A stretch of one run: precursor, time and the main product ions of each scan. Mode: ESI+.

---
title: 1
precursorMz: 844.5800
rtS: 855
mz: [644.369,708.417,726.588,746.824,753.120,759.457,760.247,784.534,785.401,786.776,787.525,788.406,826.507,827.571]
intensity: [0.23,0.22,0.17,0.21,0.21,1.00,0.23,0.18,0.65,0.39,0.24,0.33,0.87,0.30]

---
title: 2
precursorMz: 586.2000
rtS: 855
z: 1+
mz: [237.080,238.080,239.076,240.077,241.073,311.097,312.099,313.096,314.097,315.096]
intensity: [0.66,0.40,1.00,0.25,0.18,0.02,0.03,0.07,0.03,0.03]

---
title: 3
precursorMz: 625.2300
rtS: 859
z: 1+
mz: [313.285,314.321,331.190,387.194,563.254,565.163,567.497,568.468,569.458,589.094,590.305,606.653,616.359,617.297]
intensity: [0.31,0.33,0.18,1.00,0.16,0.16,0.16,0.15,0.16,0.12,0.14,0.12,0.13,0.11]

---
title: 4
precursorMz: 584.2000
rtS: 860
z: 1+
mz: [237.079,238.080,239.076,311.098,313.095]
intensity: [1.00,0.33,0.50,0.04,0.04]

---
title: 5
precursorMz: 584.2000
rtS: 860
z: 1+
mz: [236.994,237.998,239.075,313.080,373.064,533.303,534.972]
intensity: [0.20,0.09,0.13,0.02,0.04,0.02,1.00]

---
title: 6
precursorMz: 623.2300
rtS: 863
mz: [142.982,159.001,169.115,171.014,173.117,183.056,199.119,211.008,239.239,253.186,293.140,313.236,367.283,567.301]
intensity: [0.10,0.09,0.15,0.13,0.09,0.09,0.11,0.10,0.13,0.09,0.09,1.00,0.15,0.39]

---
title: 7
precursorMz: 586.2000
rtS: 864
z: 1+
mz: [110.987,120.889,146.834,175.797,208.059,237.079,238.079,239.076,240.077,241.072,250.974,311.097,313.095,314.096]
intensity: [0.02,0.02,0.02,0.03,0.02,0.67,0.43,1.00,0.22,0.16,0.03,0.03,0.06,0.04]

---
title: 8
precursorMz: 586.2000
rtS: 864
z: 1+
mz: [237.060,238.023,239.126,240.093,241.046,313.056,373.141,375.097,537.015,568.333]
intensity: [0.09,0.05,0.19,0.04,0.05,0.02,0.02,0.04,1.00,0.04]

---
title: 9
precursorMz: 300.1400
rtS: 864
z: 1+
mz: [101.070,106.074,121.009,134.922,136.881,155.085,160.155,168.099,186.218,254.160,262.176,265.198,281.233,283.207]
intensity: [0.04,0.03,0.04,0.04,0.03,0.04,0.05,0.05,0.03,0.10,0.03,0.04,0.04,1.00]

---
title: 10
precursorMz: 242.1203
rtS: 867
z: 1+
mz: [81.080,104.928,133.935,146.095,168.136,169.097,171.065,181.086,182.071,200.054,205.262,214.147,224.209,225.166]
intensity: [0.11,0.09,0.08,0.12,0.11,0.10,0.08,0.09,0.42,0.22,0.14,0.12,1.00,0.55]

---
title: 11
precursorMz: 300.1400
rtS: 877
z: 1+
mz: [128.036,156.907,168.168,209.161,226.034,239.970,240.916,242.119,252.854,254.141,258.057,258.877,282.184,283.070]
intensity: [0.09,0.07,0.07,0.07,0.13,0.12,0.06,0.34,0.09,0.11,0.21,0.16,1.00,0.44]

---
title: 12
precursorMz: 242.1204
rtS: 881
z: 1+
mz: [136.977,166.087,169.999,181.115,181.987,183.065,186.185,196.092,200.001,207.042,214.264,223.036,224.136,225.135]
intensity: [0.15,0.16,0.13,0.12,0.98,0.39,0.16,0.42,0.37,0.14,0.11,0.14,1.00,0.64]

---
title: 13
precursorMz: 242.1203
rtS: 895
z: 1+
mz: [105.953,142.006,148.069,154.093,156.962,166.005,169.031,182.146,182.939,184.126,196.197,200.108,224.076,225.143]
intensity: [0.05,0.04,0.04,0.05,0.08,0.09,0.08,0.33,0.10,0.04,0.04,0.27,1.00,0.26]

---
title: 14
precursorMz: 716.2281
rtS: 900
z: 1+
mz: [149.045,221.084,223.064,225.043,237.079,266.999,281.051,285.010,299.062,341.018,355.070,359.028,371.100,429.089]
intensity: [0.12,0.06,0.15,0.07,0.72,0.13,0.27,0.22,0.17,0.48,1.00,0.33,0.06,0.16]

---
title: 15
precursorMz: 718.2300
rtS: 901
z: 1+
mz: [237.079,238.080,239.076,281.051,283.049,285.009,341.017,343.014,355.070,356.069,357.068,359.028,361.025,431.086]
intensity: [0.96,0.24,0.27,0.32,0.23,0.29,0.49,0.54,0.91,0.48,1.00,0.37,0.31,0.25]

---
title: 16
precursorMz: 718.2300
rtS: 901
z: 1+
mz: [355.032,357.066,371.072,372.103,373.020,429.029,430.038,431.022,445.141,446.138,447.124,653.012,668.940,683.054]
intensity: [0.12,0.22,0.14,0.14,0.23,0.41,0.34,1.00,0.24,0.16,0.46,0.13,0.97,0.59]

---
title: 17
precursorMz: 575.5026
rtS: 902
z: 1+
mz: [135.018,149.156,163.082,175.145,239.184,245.213,263.224,313.279,319.257,501.435,515.478,519.466,557.518,575.497]
intensity: [0.11,0.12,0.16,0.19,0.49,0.25,0.97,0.11,0.89,0.28,0.13,0.14,0.13,1.00]

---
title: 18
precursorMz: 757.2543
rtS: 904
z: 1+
mz: [253.104,568.899,571.264,627.033,669.576,681.641,683.367,695.639,697.409,698.445,699.401,721.423,738.628,739.529]
intensity: [0.14,0.23,0.18,0.25,0.14,0.16,0.28,0.41,0.69,1.00,0.21,0.18,0.16,0.75]

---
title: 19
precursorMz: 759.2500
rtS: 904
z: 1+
mz: [118.873,184.073,236.947,321.767,402.865,459.508,468.507,622.078,670.346,679.670]
intensity: [0.05,1.00,0.06,0.05,0.06,0.05,0.06,0.05,0.05,0.06]

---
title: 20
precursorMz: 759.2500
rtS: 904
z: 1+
mz: [183.967,220.797,265.023,281.112,430.052,497.319,504.063,595.686,635.351,699.542,701.425,723.437,740.438,741.622]
intensity: [1.00,0.27,0.33,0.32,0.31,0.27,0.43,0.30,0.33,0.63,0.26,0.37,0.73,0.98]

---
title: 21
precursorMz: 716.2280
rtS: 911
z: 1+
mz: [149.045,184.073,223.063,225.043,237.079,266.999,281.051,285.010,299.062,341.018,355.070,359.028,429.089,532.461]
intensity: [0.11,0.43,0.15,0.08,0.72,0.11,0.24,0.20,0.20,0.49,1.00,0.32,0.16,0.07]

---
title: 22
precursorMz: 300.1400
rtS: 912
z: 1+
mz: [112.015,151.199,167.964,195.117,201.174,216.865,236.184,241.218,243.201,254.061,258.158,273.203,282.240,283.215]
intensity: [0.14,0.11,0.16,0.26,0.21,0.18,0.17,0.16,0.23,0.12,0.17,0.23,0.34,1.00]

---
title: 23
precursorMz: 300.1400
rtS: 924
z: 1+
mz: [72.013,106.115,161.205,167.034,168.001,210.132,242.156,253.781,264.129,266.109,268.128,269.187,282.314,283.119]
intensity: [0.14,0.14,0.10,0.15,0.11,0.16,0.09,0.08,0.14,0.09,0.14,0.10,1.00,0.65]

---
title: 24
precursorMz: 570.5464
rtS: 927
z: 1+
mz: [123.032,134.995,137.013,149.028,207.239,225.166,254.255,271.340,272.244,328.284,371.252,496.521,552.582,553.380]
intensity: [0.06,0.09,0.05,0.07,0.05,0.47,0.24,0.06,1.00,0.15,0.05,0.14,0.05,0.14]

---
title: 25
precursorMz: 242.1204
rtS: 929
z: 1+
mz: [127.124,128.093,140.112,164.170,182.083,183.092,184.101,196.235,199.235,200.038,207.043,214.196,224.045,225.146]
intensity: [0.07,0.08,0.12,0.23,0.72,0.10,0.10,0.07,0.07,0.19,0.13,0.07,1.00,0.47]

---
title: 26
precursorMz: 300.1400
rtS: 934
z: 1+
mz: [142.179,168.125,188.093,210.954,225.197,226.016,247.267,254.250,256.103,258.153,263.278,265.206,272.272,283.317]
intensity: [0.17,0.19,0.24,0.15,0.37,0.26,0.12,0.12,0.19,0.12,0.11,0.13,0.15,1.00]

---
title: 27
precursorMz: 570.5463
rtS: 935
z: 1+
mz: [123.033,134.967,137.050,149.038,163.098,207.162,225.178,254.256,272.245,328.321,496.471,513.250,514.208,553.431]
intensity: [0.05,0.07,0.06,0.06,0.04,0.04,0.36,0.23,1.00,0.18,0.12,0.05,0.30,0.04]

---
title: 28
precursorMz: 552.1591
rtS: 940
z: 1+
mz: [147.066,149.045,163.060,167.056,221.084,237.079,281.051,299.061,326.966,341.017,344.976,359.029,415.037,503.107]
intensity: [0.08,0.29,0.06,0.03,0.09,0.08,1.00,0.65,0.05,0.13,0.07,0.09,0.58,0.16]

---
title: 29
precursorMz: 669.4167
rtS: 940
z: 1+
mz: [145.152,171.015,246.306,307.774,313.986,328.055,387.096,443.167,477.122,499.240,538.158,555.302,596.205,611.373]
intensity: [0.21,0.19,0.21,0.22,0.23,0.23,0.39,0.29,0.26,1.00,0.26,1.00,0.23,0.34]

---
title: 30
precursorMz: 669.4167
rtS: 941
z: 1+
mz: [371.144,381.344,385.378,423.194,507.116,539.162,581.419,609.285,610.493,611.411,633.591,651.533,652.511,660.600]
intensity: [0.16,0.14,0.18,0.18,0.12,0.19,0.14,0.26,0.18,1.00,0.26,0.69,0.18,0.17]

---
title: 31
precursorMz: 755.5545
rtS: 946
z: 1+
mz: [95.085,109.101,121.101,125.000,135.117,184.073,185.077,225.221,254.286,272.297,299.258,346.333,359.329,570.547]
intensity: [0.04,0.02,0.03,0.03,0.02,0.94,0.12,0.05,0.02,0.07,0.04,0.05,0.05,1.00]

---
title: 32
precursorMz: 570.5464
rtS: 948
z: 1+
mz: [121.010,123.042,134.971,137.022,149.057,207.108,225.149,254.241,271.317,272.251,328.279,496.445,514.318,553.364]
intensity: [0.05,0.05,0.09,0.05,0.05,0.06,0.45,0.22,0.06,1.00,0.14,0.12,0.08,0.12]

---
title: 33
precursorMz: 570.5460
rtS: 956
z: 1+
mz: [121.049,123.051,135.031,137.085,149.088,153.171,163.064,207.235,225.185,254.311,272.286,328.316,496.604,570.540]
intensity: [0.03,0.05,0.08,0.05,0.05,0.03,0.04,0.05,0.42,0.20,1.00,0.14,0.11,0.71]

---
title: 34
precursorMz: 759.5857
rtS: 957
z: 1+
mz: [184.125,281.117,502.472,503.292,505.070,570.606,574.625,697.897,699.730,700.429,701.479,729.537,741.670,742.467]
intensity: [0.41,0.26,0.20,0.22,0.25,0.17,0.19,0.17,0.37,1.00,0.90,0.17,0.38,0.51]

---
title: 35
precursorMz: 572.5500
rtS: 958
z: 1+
mz: [122.983,135.018,136.013,137.015,225.157,226.150,254.231,255.244,272.251,273.245,274.298,328.309,329.266,497.474]
intensity: [0.07,0.12,0.07,0.08,0.50,0.38,0.21,0.19,0.89,1.00,0.10,0.11,0.16,0.23]

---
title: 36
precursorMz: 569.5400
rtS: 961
mz: [121.010,123.013,135.014,137.024,149.047,158.088,163.071,172.167,207.126,225.121,254.236,272.221,328.277,496.423]
intensity: [0.04,0.05,0.11,0.04,0.06,0.03,0.04,0.04,0.05,0.46,0.23,1.00,0.13,0.13]

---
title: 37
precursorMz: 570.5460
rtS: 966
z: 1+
mz: [123.029,135.060,137.124,149.064,158.029,225.171,226.232,254.268,255.248,272.300,273.253,328.316,496.470,497.593]
intensity: [0.06,0.09,0.05,0.06,0.04,0.45,0.08,0.21,0.06,1.00,0.22,0.17,0.13,0.05]

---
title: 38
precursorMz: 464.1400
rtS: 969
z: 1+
mz: [147.066,149.045,149.062,151.042,223.064,225.059,326.981,341.018,342.017,343.015,359.028,360.029,361.026,431.087]
intensity: [0.06,0.20,0.04,0.08,0.05,0.04,0.06,0.20,0.20,1.00,0.10,0.11,0.76,0.34]

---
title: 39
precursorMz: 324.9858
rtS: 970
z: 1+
mz: [137.074,193.152,210.056,212.072,215.055,227.190,267.316,279.228,283.062,289.310,293.288,306.345,307.340,308.184]
intensity: [0.14,0.26,0.17,0.13,0.18,0.14,0.21,0.17,0.23,0.19,0.45,0.60,1.00,0.15]

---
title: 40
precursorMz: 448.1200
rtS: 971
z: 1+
mz: [147.066,149.045,150.044,151.042,225.042,226.044,327.985,342.019,343.016,344.015,360.028,361.026,362.027,432.086]
intensity: [0.10,0.29,0.09,0.14,0.05,0.04,0.07,0.22,0.41,1.00,0.15,0.32,0.68,0.05]

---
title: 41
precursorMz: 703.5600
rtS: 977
mz: [184.038,185.036,186.023,684.477,685.524]
intensity: [1.00,0.30,0.12,0.05,0.12]

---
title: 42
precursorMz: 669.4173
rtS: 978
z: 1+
mz: [197.204,325.182,339.249,343.835,351.221,412.277,544.528,545.403,547.402,610.338,611.466,650.467,651.684,652.360]
intensity: [0.08,0.09,0.05,0.07,0.08,0.05,0.24,0.25,0.08,0.06,1.00,0.04,0.08,0.12]

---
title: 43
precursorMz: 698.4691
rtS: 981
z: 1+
mz: [133.969,146.982,236.867,262.254,341.157,414.082,499.239,514.459,515.463,555.302,611.363,638.452,639.455,668.524]
intensity: [0.07,0.18,0.06,0.08,0.07,0.07,0.95,0.75,1.00,0.83,0.28,0.33,0.55,0.07]

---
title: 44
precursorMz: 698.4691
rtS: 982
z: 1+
mz: [514.495,515.263,518.542,573.825,611.269,638.397,639.398,640.468,663.286,679.501,680.449,681.427]
intensity: [0.02,0.02,0.03,0.02,1.00,0.46,0.69,0.02,0.02,0.04,0.07,0.05]

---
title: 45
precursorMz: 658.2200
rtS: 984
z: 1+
mz: [163.061,237.080,238.080,239.076,311.098,312.099,313.096]
intensity: [0.06,1.00,0.31,0.41,0.05,0.02,0.05]

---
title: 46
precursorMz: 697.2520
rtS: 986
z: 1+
mz: [146.982,171.839,250.255,262.253,263.256,266.729,445.670,484.209,494.747,514.459,517.485,599.979,611.913,638.453]
intensity: [0.12,0.07,0.12,0.71,0.26,0.08,0.08,0.08,0.06,1.00,0.09,0.08,0.07,0.45]

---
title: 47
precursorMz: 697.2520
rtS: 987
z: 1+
mz: [514.572,516.406,517.489,518.486,519.494,534.410,535.497,549.382,638.383,641.402,665.326,678.620,679.355,680.440]
intensity: [0.09,0.47,0.40,0.07,0.09,0.20,0.12,0.03,1.00,0.04,0.05,0.04,0.04,0.07]

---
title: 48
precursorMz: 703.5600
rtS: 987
mz: [184.046,185.056,186.061,685.526]
intensity: [1.00,0.31,0.15,0.19]

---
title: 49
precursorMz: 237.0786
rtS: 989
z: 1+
mz: [104.093,105.018,113.015,123.103,159.067,175.196,177.090,179.060,181.044,191.118,201.099,218.248,219.158,223.014]
intensity: [0.66,0.08,0.08,0.09,0.17,0.08,0.15,0.14,0.14,0.16,0.13,0.13,1.00,0.13]

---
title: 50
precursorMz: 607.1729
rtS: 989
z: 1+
mz: [149.045,163.061,181.071,207.032,221.084,225.043,237.079,241.038,281.051,299.062,311.098,341.018,355.070,359.028]
intensity: [0.18,1.00,0.18,0.07,0.11,0.18,0.56,0.04,0.32,0.20,0.23,0.07,0.04,0.05]

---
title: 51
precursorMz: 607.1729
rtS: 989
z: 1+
mz: [132.929,148.946,163.014,181.012,207.094,223.023,237.054,237.883,281.132,311.099,355.165,385.098,429.172,551.396]
intensity: [0.08,0.07,0.82,0.05,0.05,0.03,1.00,0.03,0.05,0.86,0.05,0.86,0.04,0.04]

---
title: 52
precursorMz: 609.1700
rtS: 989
mz: [149.045,163.061,164.061,165.057,181.071,225.043,237.080,238.080,239.076,281.051,283.049,299.062,311.098,313.096]
intensity: [0.13,1.00,0.10,0.20,0.17,0.10,0.44,0.12,0.20,0.16,0.13,0.10,0.17,0.15]

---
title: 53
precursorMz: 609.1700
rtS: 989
mz: [133.058,162.959,163.991,164.933,180.972,237.062,237.943,238.988,311.016,312.022,313.072,385.001,386.075,387.027]
intensity: [0.16,1.00,0.19,0.27,0.08,0.82,0.34,0.50,0.66,0.31,0.63,0.41,0.27,0.72]

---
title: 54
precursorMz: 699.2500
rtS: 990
mz: [184.040,264.999,493.275,517.268,520.274,523.215,536.425,539.359,578.316,581.350,639.374,640.485,644.673,681.625]
intensity: [0.07,0.08,0.07,0.11,0.06,0.06,0.09,0.07,0.07,0.06,1.00,0.25,0.07,0.26]

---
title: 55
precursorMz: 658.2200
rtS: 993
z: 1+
mz: [163.060,237.079,238.080,239.076,311.098,313.095]
intensity: [0.06,1.00,0.29,0.42,0.05,0.04]

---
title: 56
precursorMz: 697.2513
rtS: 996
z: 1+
mz: [91.873,92.022,146.982,156.869,165.941,249.181,262.253,336.912,405.470,478.860,514.459,627.270,638.453]
intensity: [0.07,0.06,0.18,0.05,0.06,0.07,0.17,0.05,0.05,0.06,1.00,0.05,0.48]

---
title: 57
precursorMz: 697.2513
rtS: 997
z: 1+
mz: [514.463,516.377,517.499,534.511,535.420,598.279,637.650,638.413,639.338,641.408,653.549,678.744,679.552,680.456]
intensity: [0.06,0.19,0.14,0.05,0.04,0.04,0.10,1.00,0.03,0.07,0.03,0.06,0.09,0.11]

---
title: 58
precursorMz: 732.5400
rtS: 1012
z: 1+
mz: [184.040,185.023,186.025,591.445]
intensity: [1.00,0.30,0.10,0.07]

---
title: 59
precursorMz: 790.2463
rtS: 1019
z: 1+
mz: [149.045,184.073,223.064,225.043,237.079,266.999,281.051,285.010,299.062,341.018,355.070,359.029,415.036,429.090]
intensity: [0.16,0.50,0.15,0.09,0.72,0.13,0.35,0.25,0.22,0.45,1.00,0.33,0.08,0.14]

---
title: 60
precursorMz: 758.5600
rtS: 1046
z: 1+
mz: [183.985,184.974,185.964]
intensity: [1.00,0.27,0.09]

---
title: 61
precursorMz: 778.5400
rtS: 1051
mz: [146.982,184.073,463.222,573.488,595.470,719.462,778.536]
intensity: [0.52,0.02,0.03,0.28,1.00,0.63,0.39]

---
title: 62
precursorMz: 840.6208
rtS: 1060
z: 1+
mz: [184.052,502.225,543.320,582.519,654.491,655.504,657.477,742.879,753.506,780.489,781.430,782.483,804.548,808.557]
intensity: [0.08,0.06,0.03,0.03,0.03,0.28,0.05,0.04,0.04,0.14,0.56,1.00,0.05,0.03]

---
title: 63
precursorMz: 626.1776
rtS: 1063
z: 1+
mz: [149.045,163.060,221.084,237.079,239.095,266.999,281.051,285.010,299.061,355.070,371.065,400.984,415.037,489.056]
intensity: [0.06,0.06,0.17,0.23,0.05,0.04,0.16,0.07,0.10,1.00,0.07,0.09,0.09,0.04]

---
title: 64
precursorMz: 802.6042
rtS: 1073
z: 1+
mz: [90.979,146.982,184.073,185.077,307.678,444.221,445.223,502.323,503.288,619.466,653.449,683.451,720.456,743.455]
intensity: [0.05,0.26,1.00,0.10,0.05,0.23,0.16,0.07,0.05,0.53,0.09,0.15,0.09,0.07]

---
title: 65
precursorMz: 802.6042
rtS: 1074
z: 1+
mz: [444.181,503.213,619.432,682.338,720.459,742.406,743.400,744.453,759.038,766.348,784.624,802.603]
intensity: [0.03,0.04,0.05,0.03,0.02,0.11,0.39,1.00,0.02,0.02,0.04,0.04]

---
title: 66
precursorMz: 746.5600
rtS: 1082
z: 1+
mz: [184.024,185.001,185.993,362.230,385.241,622.536,728.466,729.559]
intensity: [1.00,0.26,0.09,0.31,0.12,0.25,0.09,0.04]

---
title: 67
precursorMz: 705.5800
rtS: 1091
mz: [125.000,184.073,185.077,186.077]
intensity: [0.03,1.00,0.27,0.11]

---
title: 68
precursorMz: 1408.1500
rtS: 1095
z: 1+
mz: [685.506,686.557,702.990,703.622,704.557,705.547,717.575,718.579,886.599,887.605,888.578]
intensity: [0.03,0.03,0.06,0.85,1.00,0.19,0.04,0.04,0.53,0.76,0.18]

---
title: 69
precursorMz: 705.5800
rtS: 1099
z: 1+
mz: [125.000,184.073,185.077,186.077]
intensity: [0.03,1.00,0.26,0.11]

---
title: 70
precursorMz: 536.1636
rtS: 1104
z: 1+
mz: [147.066,149.045,167.056,221.084,223.064,239.095,281.051,299.062,326.966,341.018,344.977,359.029,415.037,503.107]
intensity: [0.15,0.49,0.06,0.14,0.10,0.04,1.00,0.66,0.13,0.17,0.15,0.10,0.54,0.04]

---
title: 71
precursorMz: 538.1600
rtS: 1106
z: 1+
mz: [147.065,149.045,151.042,221.084,281.051,282.051,283.048,299.061,300.062,301.059,328.963,343.016,346.974,417.035]
intensity: [0.26,0.88,0.24,0.16,0.89,0.41,1.00,0.58,0.30,0.70,0.20,0.21,0.27,0.87]

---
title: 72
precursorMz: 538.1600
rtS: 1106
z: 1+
mz: [281.053,282.065,283.063,299.053,301.071,504.186,505.080,519.875,521.095]
intensity: [0.09,0.05,0.13,0.02,0.02,0.04,0.43,0.04,1.00]

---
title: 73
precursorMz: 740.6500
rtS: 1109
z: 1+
mz: [184.044,185.062,186.029,599.606,681.412,710.762,722.640]
intensity: [1.00,0.28,0.10,0.03,0.03,0.11,0.17]

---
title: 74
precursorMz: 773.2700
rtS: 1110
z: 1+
mz: [125.000,184.073,185.077,186.078]
intensity: [0.03,1.00,0.28,0.12]

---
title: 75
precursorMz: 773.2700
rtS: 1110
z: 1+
mz: [184.024,185.001,186.168,385.461,388.313,389.253,554.342,648.403,712.268,713.488,714.563,729.458,754.253,755.595]
intensity: [1.00,0.34,0.13,0.04,0.10,0.03,0.03,0.03,0.04,0.24,0.08,0.03,0.03,0.10]

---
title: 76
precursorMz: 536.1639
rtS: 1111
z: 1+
mz: [147.066,149.045,167.055,221.084,223.064,239.095,281.051,299.062,326.966,341.018,344.976,359.029,415.037,503.107]
intensity: [0.14,0.47,0.06,0.13,0.10,0.04,1.00,0.64,0.12,0.16,0.15,0.10,0.52,0.03]

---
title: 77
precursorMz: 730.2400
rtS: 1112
mz: [184.049,184.983,237.064,679.797,681.100,711.519,712.499]
intensity: [1.00,0.06,0.15,0.02,0.91,0.11,0.06]

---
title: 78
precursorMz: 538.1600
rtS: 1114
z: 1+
mz: [147.065,149.045,151.042,281.051,282.051,283.048,299.061,300.062,301.059,328.963,343.015,346.974,416.037,417.034]
intensity: [0.27,0.80,0.19,0.86,0.44,1.00,0.62,0.30,0.68,0.19,0.21,0.24,0.18,0.96]

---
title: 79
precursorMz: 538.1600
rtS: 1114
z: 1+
mz: [281.007,282.018,283.024,299.014,301.007,504.168,505.064,521.007]
intensity: [0.09,0.04,0.12,0.02,0.02,0.03,0.39,1.00]

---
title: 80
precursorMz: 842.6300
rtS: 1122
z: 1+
mz: [184.210,605.534,655.815,656.809,657.605,659.466,782.604,783.498,784.568,785.246,804.519,805.456,812.633,824.563]
intensity: [0.06,0.07,0.02,0.03,0.21,0.05,0.12,0.57,1.00,0.03,0.94,0.37,0.02,0.02]

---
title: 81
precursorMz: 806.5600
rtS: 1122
mz: [146.982,147.985,184.073,313.273,314.277,600.507,601.510,621.486,622.489,623.492,745.477,746.481,747.485,806.559]
intensity: [0.33,0.02,0.63,0.02,0.02,0.13,0.06,0.16,1.00,0.42,0.04,0.49,0.25,0.15]

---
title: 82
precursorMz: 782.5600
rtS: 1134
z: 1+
mz: [183.997,597.563,598.452,599.458,722.391,723.472]
intensity: [0.49,0.03,0.11,0.16,0.37,1.00]

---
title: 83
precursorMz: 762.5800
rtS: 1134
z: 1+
mz: [125.000,184.073,185.077,186.078,187.081]
intensity: [0.05,1.00,0.45,0.45,0.10]

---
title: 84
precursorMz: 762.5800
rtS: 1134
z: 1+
mz: [184.031,185.031,186.043,187.016,188.212]
intensity: [1.00,0.56,0.56,0.16,0.02]

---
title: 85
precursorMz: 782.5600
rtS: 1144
mz: [125.000,146.982,184.073,576.506,577.509,597.483,598.488,599.492,722.481,723.485,782.557]
intensity: [0.02,0.17,1.00,0.02,0.07,0.03,0.08,0.18,0.03,0.14,0.11]

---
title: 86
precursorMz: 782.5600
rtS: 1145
mz: [184.019,597.530,598.498,599.482,721.530,722.494,723.439]
intensity: [0.19,0.03,0.19,0.08,0.10,1.00,0.39]

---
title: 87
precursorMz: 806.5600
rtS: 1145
mz: [146.982,184.073,465.237,601.519,623.501,624.504,747.493,748.502,806.566]
intensity: [0.53,0.21,0.03,0.29,1.00,0.04,0.64,0.03,0.41]

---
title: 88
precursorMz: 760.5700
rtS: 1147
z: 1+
mz: [183.990,184.978,186.025]
intensity: [1.00,0.32,0.12]

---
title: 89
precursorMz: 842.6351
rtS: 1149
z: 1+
mz: [120.839,125.000,146.982,184.073,207.880,222.792,347.749,371.014,389.019,637.515,651.398,659.500,783.495,784.595]
intensity: [0.03,0.04,0.27,1.00,0.04,0.03,0.03,0.03,0.03,0.13,0.03,0.77,0.10,0.03]

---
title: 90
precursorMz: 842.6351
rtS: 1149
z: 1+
mz: [184.083,657.596,659.493,783.450,784.548]
intensity: [0.05,0.06,0.14,1.00,0.54]

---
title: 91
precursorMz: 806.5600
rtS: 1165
mz: [146.982,184.073,491.254,601.519,623.501,747.493,806.567]
intensity: [0.46,0.05,0.03,0.26,1.00,0.64,0.38]

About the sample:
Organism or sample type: Homo sapiens
Instrument: LTQ Velos ETD
Sample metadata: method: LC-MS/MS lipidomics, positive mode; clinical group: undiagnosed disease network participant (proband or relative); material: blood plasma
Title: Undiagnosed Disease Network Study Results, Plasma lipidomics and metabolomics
